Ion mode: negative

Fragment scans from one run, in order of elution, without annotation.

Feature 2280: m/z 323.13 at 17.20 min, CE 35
113.00=100
118.87=92
100.91=70
161.05=67
244.07=65
142.87=61
264.72=41
178.99=40
276.93=39
255.02=38
130.97=37
288.09=35
289.11=17
279.95=15

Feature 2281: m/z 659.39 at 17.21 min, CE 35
599.33=100
600.34=33
611.75=3

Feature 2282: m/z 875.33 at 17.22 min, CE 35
727.85=100
828.69=93
710.03=21
668.15=7
625.85=4

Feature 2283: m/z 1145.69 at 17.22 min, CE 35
1041.37=100
1099.03=27
1081.51=19
1097.92=12
1040.74=11
942.94=9
997.84=8
1080.24=8
1002.96=8
1013.47=7
820.01=6
1102.39=5
1099.91=5
740.46=5

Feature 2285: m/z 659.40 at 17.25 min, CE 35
599.29=100
600.34=39
613.04=4

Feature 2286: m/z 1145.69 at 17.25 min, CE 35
1041.25=100
1081.34=29
1099.12=23
1098.36=19
1105.72=12
857.58=10
1062.87=7
704.08=7
943.62=7
1053.30=6
1100.76=5
925.34=5
610.34=5
878.45=4

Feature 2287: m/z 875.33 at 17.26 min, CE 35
727.83=100
828.70=92
710.04=27
668.10=10
625.78=5
727.13=5

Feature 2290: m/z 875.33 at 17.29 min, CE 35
828.82=100
728.04=92
727.43=39
710.02=31
828.15=18
668.18=13
625.65=6

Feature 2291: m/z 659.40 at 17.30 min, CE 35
599.28=100
600.22=33
613.05=4

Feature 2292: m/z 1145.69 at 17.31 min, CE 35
1041.23=100
1098.88=74
1081.14=19
1125.88=17
1107.05=15
1066.07=13
1084.31=10
1095.13=7
1123.84=7
939.49=7
1101.43=6
1038.40=6
921.22=5
1097.24=4

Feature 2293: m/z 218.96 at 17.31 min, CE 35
160.85=100
161.97=6
174.95=3
172.85=3

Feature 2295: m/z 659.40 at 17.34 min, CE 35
599.28=100
600.27=35
